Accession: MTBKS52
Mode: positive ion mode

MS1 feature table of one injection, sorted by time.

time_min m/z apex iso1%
6.03 153.013 4.1e0 -
6.05 185.994 1.4e1 -
6.05 139.999 8.6e0 -
6.05 112.965 7.7e0 -
6.05 112.022 2.2e1 -
6.05 110.026 1.8e1 -
6.06 185.989 2.2e1 -
6.06 659.236 1.8e1 -
6.09 155.005 4.2e1 -
6.11 102.096 2.8e1 -
6.11 158.016 9.1e0 -
6.11 701.219 3.6e0 -
6.11 138.979 6.1e0 -
6.12 689.219 2.8e1 -
6.12 890.351 7.1e0 -
6.13 117.949 4.7e0 -
6.14 115.966 1.7e1 -
6.15 186.962 3.3e1 -
6.15 145.934 1.1e1 -
6.15 184.993 7.1e0 -
6.16 110.021 1.7e1 -
6.16 111.522 9.1e0 -
6.16 102.019 6.4e0 -
6.16 112.523 6.1e0 -
6.17 145.962 7.8e0 -
6.18 126.961 5.1e0 -
6.19 111.983 1.8e1 -
6.19 159.975 9.1e0 -
6.19 144.985 6.1e0 -
6.20 169.982 1.9e1 -
6.22 201.015 3.5e1 -
6.22 102.095 3.2e1 -
6.22 158.006 1.2e1 -
6.22 100.511 1.0e1 -
6.22 557.187 2.2e1 -
6.25 113.022 9.1e0 -
6.26 182.992 2.0e1 -
6.26 100.514 1.8e1 -
6.27 115.970 1.8e1 -
6.27 142.973 1.1e1 -
6.27 689.215 2.6e1 -
6.27 102.512 5.1e0 -
6.29 112.524 4.1e0 -
6.31 161.139 6.1e0 -
6.31 428.154 4.1e0 -
6.32 102.095 3.0e1 -
6.32 159.971 1.2e1 -
6.32 891.119 5.1e0 -
6.33 186.964 2.7e1 -
6.33 185.989 2.0e1 -
6.33 112.962 1.2e1 -
6.33 391.298 6.1e0 -
6.35 158.009 1.4e1 -
6.37 144.989 6.1e0 -
6.38 801.231 2.9e1 -
6.38 115.974 1.7e1 12
6.38 241.889 1.1e1 -
6.38 111.521 8.1e0 -
6.39 873.193 3.1e1 -
6.39 802.245 1.5e1 -
6.39 832.153 1.0e1 -
6.39 303.900 7.1e0 -
6.39 130.020 7.1e0 -
6.39 112.522 6.1e0 -
6.39 600.338 5.1e0 -
6.40 201.016 2.9e1 -
6.40 112.528 4.1e0 -
6.41 126.961 5.1e0 -
6.42 110.021 2.4e1 -
6.43 139.993 8.1e0 -
6.44 185.990 2.4e1 -
6.45 159.974 1.4e1 -
6.45 258.899 9.1e0 -
6.45 111.525 7.1e0 -
6.45 112.962 6.1e0 -
6.46 419.115 2.1e1 29
6.47 184.990 1.2e1 -
6.47 117.959 8.1e0 -
6.47 199.016 4.1e0 -
6.47 153.957 4.1e0 -
6.48 102.018 8.1e0 -
6.49 112.022 2.5e1 -
6.49 243.889 4.6e0 -
6.50 182.993 3.1e1 -
6.50 100.511 1.4e1 -
6.51 186.961 2.7e1 -
6.52 891.106 4.1e0 -
6.53 155.006 3.8e1 -
6.54 149.961 9.3e0 -
6.56 100.018 6.1e0 -
6.58 112.967 1.3e1 -
6.58 158.010 1.1e1 -
6.58 156.008 6.1e0 -
6.59 110.022 2.3e1 -
6.59 169.987 1.4e1 -
6.59 219.032 5.1e0 -
6.61 137.995 7.1e0 -
6.62 144.989 5.1e0 -
6.63 112.019 2.8e1 -
6.63 114.975 1.1e1 -
6.65 111.522 9.1e0 -
6.65 127.972 6.1e0 -
6.66 275.884 5.1e0 -
6.66 112.022 3.1e1 -
6.67 145.964 1.1e1 -
6.69 208.953 4.1e0 -
6.70 186.966 3.5e1 -
6.70 115.970 2.1e1 -
6.70 102.037 7.7e0 -
6.70 103.092 3.2e0 -
6.71 117.966 8.1e0 -
6.71 176.982 4.1e0 -
6.71 102.014 7.1e0 -
6.71 101.076 4.1e0 -
6.72 149.957 8.1e0 -
6.72 126.967 4.4e0 -
6.73 156.995 4.2e0 -
6.74 139.990 1.7e1 -
6.74 113.020 6.1e0 -
6.75 147.968 4.1e0 -
6.77 127.975 4.1e0 -
6.78 112.019 3.1e1 15
6.79 115.971 1.6e1 -
6.79 171.162 4.1e0 -
6.80 102.092 2.0e1 -
6.81 172.002 1.4e1 -
6.81 141.001 7.1e0 -
6.82 138.987 5.1e0 -
6.84 186.965 3.5e1 -
6.84 143.967 1.3e1 -
6.85 112.523 8.1e0 -
6.87 100.513 1.7e1 -
6.87 110.023 2.6e1 -
6.88 171.996 9.6e0 -
6.89 145.935 1.2e1 -
6.90 101.509 4.1e0 -
6.92 112.020 3.9e1 -
6.93 102.096 2.8e1 -
6.93 184.991 9.1e0 -
6.93 113.018 7.1e0 -
6.93 183.996 5.9e0 -
6.94 112.968 8.1e0 -
6.96 599.327 2.2e1 -
6.96 144.979 5.1e0 -
6.97 199.013 4.1e0 -
6.97 129.952 4.1e0 -
6.99 130.971 4.3e1 -
7.00 142.965 1.0e1 -
7.00 117.939 6.1e0 -
7.03 102.130 5.1e0 -
7.04 130.974 4.1e1 -
7.04 100.514 1.5e1 -
7.05 102.018 7.5e0 -
7.06 714.084 4.1e0 -
7.07 115.971 1.7e1 -
7.07 169.979 1.1e1 -
7.07 113.016 8.1e0 -
7.09 155.003 3.9e1 -
7.09 102.512 5.1e0 -
7.09 428.042 5.1e0 -
7.11 110.021 2.6e1 -
7.12 155.008 3.1e1 -
7.12 303.899 7.1e0 -
7.13 557.171 6.1e0 -
7.13 153.014 4.1e0 -
7.14 186.966 2.8e1 -
7.14 307.097 1.8e1 -
7.14 213.159 1.0e1 -
7.15 158.008 1.6e1 -
7.15 201.011 2.7e1 -
7.17 142.971 1.8e1 -
7.18 182.988 3.6e1 -
7.18 156.963 4.1e0 -
7.19 558.159 7.1e0 -
7.20 111.526 1.3e1 -
7.20 172.002 9.2e0 -
7.20 111.524 1.2e1 -
7.20 137.991 7.1e0 -
7.22 155.004 4.3e1 -
7.24 101.013 4.1e0 -
7.25 185.991 1.8e1 -
7.26 112.520 1.0e1 -
7.26 169.987 1.3e1 -
7.26 112.965 1.3e1 -
7.26 131.983 4.1e0 -
7.29 142.967 1.6e1 -
7.29 137.988 8.9e0 -
7.30 201.017 3.1e1 -
7.32 112.958 1.1e1 -
7.33 169.979 1.6e1 -
7.33 111.522 1.2e1 -
7.34 102.095 2.6e1 -
7.34 100.011 5.1e0 -
7.34 102.513 3.0e0 -
7.35 101.076 4.1e0 -
7.36 155.007 3.8e1 -
7.36 112.020 3.4e1 -
7.36 171.994 1.3e1 -
7.36 184.997 1.2e1 -
7.37 100.514 1.6e1 -
7.37 142.973 1.4e1 -
7.37 131.982 3.5e0 -
7.38 231.058 6.1e0 -
7.38 102.015 5.1e0 -
7.39 102.098 2.9e1 -
7.39 158.013 9.5e0 -
7.40 113.016 5.1e0 -
7.41 185.991 2.2e1 -
7.41 241.894 1.2e1 -
7.42 147.976 1.0e1 -
7.42 126.958 5.1e0 -
7.43 130.973 4.3e1 -
7.43 171.151 5.1e0 -
7.44 182.991 3.8e1 -
7.44 186.959 2.8e1 -
7.44 100.510 1.6e1 -
7.44 114.982 6.1e0 -
7.44 187.957 4.1e0 -
7.45 171.998 1.1e1 -
7.45 130.012 6.1e0 -
7.46 201.013 3.7e1 -
7.47 111.990 2.2e1 -
7.47 155.978 5.1e0 -
7.48 149.962 6.6e0 -
7.48 303.917 6.1e0 -
7.48 143.966 1.2e1 -
7.48 285.077 6.1e0 -
7.48 123.124 4.1e0 -
7.50 169.989 1.5e1 -
7.50 279.139 3.5e0 -
7.51 112.018 3.5e1 -
7.51 401.184 4.1e0 -
7.52 155.003 3.8e1 -
7.52 142.961 8.2e0 -
7.52 130.007 7.1e0 -
7.54 387.179 3.1e1 -
7.54 286.977 6.1e0 -
7.54 143.043 4.1e0 -
7.54 268.093 4.1e0 -
7.56 213.157 2.2e1 -
7.56 389.174 1.5e1 -
7.56 717.430 1.3e1 -
7.56 160.130 4.1e0 -
7.57 385.184 4.0e1 -
7.57 369.210 1.4e1 -
7.57 324.112 5.1e0 -
7.58 182.993 3.9e1 -
7.58 158.008 1.0e1 -
7.58 112.523 8.1e0 -
7.58 178.142 6.1e0 -
7.59 185.991 1.6e1 -
7.59 139.969 1.3e1 -
7.59 112.966 1.1e1 -
7.59 102.035 6.1e0 -
7.59 124.963 5.1e0 -
7.60 184.991 8.4e0 -
7.61 186.968 3.2e1 -
7.61 366.158 2.2e1 -
7.61 140.006 7.1e0 -
7.61 165.988 5.1e0 -
7.62 386.180 8.1e0 -
7.62 114.976 5.1e0 -
7.63 169.986 1.8e1 -
7.64 600.327 8.1e0 -
7.64 105.073 1.0e1 -
7.64 880.267 4.1e0 -
7.65 133.106 1.6e1 -
7.65 258.893 7.1e0 -
7.65 151.114 5.1e0 -
7.66 599.330 3.2e1 -
7.66 348.270 7.3e0 -
7.66 715.451 6.1e0 -
7.67 135.119 1.2e1 -
7.67 100.093 5.1e0 -
7.67 254.920 4.1e0 -
7.68 197.162 4.4e1 -
7.68 467.267 4.1e0 -
7.70 269.090 4.2e1 -
7.70 113.015 5.1e0 -
7.71 111.521 1.3e1 -
7.72 269.095 3.6e1 -
7.72 155.003 2.9e1 -
7.72 241.889 1.3e1 -
7.72 259.900 5.1e0 -
7.74 184.994 9.1e0 -
7.75 186.963 2.8e1 -
7.75 115.971 1.9e1 -
7.76 109.102 4.1e0 -
7.77 114.972 1.2e1 -
7.80 102.093 2.2e1 -
7.80 100.513 2.0e1 -
7.80 158.002 6.5e0 -
7.80 100.013 6.1e0 -
7.81 102.017 9.5e0 -
7.81 102.038 3.8e0 -
7.81 241.896 1.5e1 -
7.81 112.520 8.1e0 -
7.81 204.970 3.0e0 -
7.82 110.023 2.8e1 -
7.82 158.011 1.6e1 -
7.82 125.973 6.8e0 -
7.83 185.992 1.7e1 -
7.83 117.975 5.1e0 -
7.84 101.073 5.1e0 -
7.85 258.896 9.6e0 -
7.85 145.966 6.0e0 -
7.86 100.511 1.9e1 -
7.86 184.000 5.9e0 -
7.86 114.972 1.2e1 -
7.88 113.019 1.1e1 -
7.88 130.009 7.1e0 -
7.88 153.012 6.1e0 -
7.90 139.964 7.7e0 -
7.91 301.268 2.0e1 -
7.91 639.250 1.6e1 -
7.91 142.970 9.1e0 -
7.91 141.001 8.7e0 -
7.91 137.991 5.1e0 -
7.91 138.982 4.3e0 -
7.92 608.356 4.1e0 -
7.92 241.898 1.7e1 -
7.92 112.523 8.1e0 -
7.92 158.006 7.1e0 -
7.92 178.993 4.1e0 -
7.93 102.097 2.5e1 -
7.93 223.993 5.1e0 -
7.96 155.008 3.8e1 -
7.96 110.021 2.5e1 -
7.96 143.002 6.1e0 -
7.96 121.125 4.1e0 -
7.97 182.992 2.9e1 -
7.97 607.305 6.1e0 -
7.99 138.975 6.4e0 -
8.00 112.518 8.8e0 -
8.01 139.976 1.4e1 -
8.01 171.998 9.1e0 -
8.01 141.001 8.1e0 -
8.02 155.005 3.8e1 -
8.02 115.970 2.3e1 -
8.02 640.249 4.1e0 -
8.02 185.994 1.5e1 -
8.03 159.976 1.8e1 -
8.03 113.018 1.0e1 -
8.03 243.895 6.1e0 -
8.03 137.997 5.1e0 -
8.03 102.144 4.1e0 -
8.04 112.523 8.1e0 -
8.05 301.268 1.4e1 -
8.05 172.001 1.3e1 -
8.06 171.156 4.1e0 -
8.06 101.011 4.1e0 -
8.08 158.007 1.1e1 -
8.08 155.002 3.7e1 -
8.08 101.511 4.1e0 -
8.09 102.516 4.1e0 -
8.10 112.956 1.0e1 -
8.11 182.991 3.3e1 -
8.11 100.515 1.5e1 -
8.12 201.015 3.0e1 -
8.13 241.889 1.6e1 -
8.13 101.514 5.1e0 -
8.13 102.128 4.1e0 -
8.14 100.018 6.1e0 -
8.15 169.988 1.4e1 -
8.16 102.094 2.1e1 -
8.17 242.898 7.1e0 -
8.18 110.520 6.1e0 -
8.18 130.017 5.3e0 -
8.19 182.987 3.2e1 -
8.19 185.997 2.2e1 -
8.19 111.985 1.8e1 -
8.19 112.959 1.1e1 -
8.20 155.005 3.6e1 -
8.20 172.000 9.1e0 -
8.22 184.997 1.3e1 -
8.22 100.014 6.1e0 -
8.24 111.989 2.0e1 -
8.24 114.980 7.8e0 -
8.24 258.891 1.2e1 -
8.24 112.518 5.9e0 -
8.24 147.978 3.3e0 -
8.25 139.990 2.1e1 -
8.26 275.892 5.1e0 -
8.26 171.158 5.1e0 -
8.28 111.985 1.8e1 -
8.28 112.966 1.0e1 -
8.28 187.992 5.1e0 -
8.28 182.201 4.1e0 -
8.30 139.023 5.1e0 -
8.30 262.851 4.1e0 -
8.30 142.973 1.2e1 -
8.30 159.975 1.0e1 -
8.30 137.968 4.1e0 -
8.30 193.187 4.1e0 -
8.30 138.986 4.1e0 -
8.31 186.963 4.3e1 -
8.32 130.976 3.6e1 -
8.32 110.022 2.9e1 -
8.34 140.956 7.5e0 -
8.35 114.975 7.5e0 -
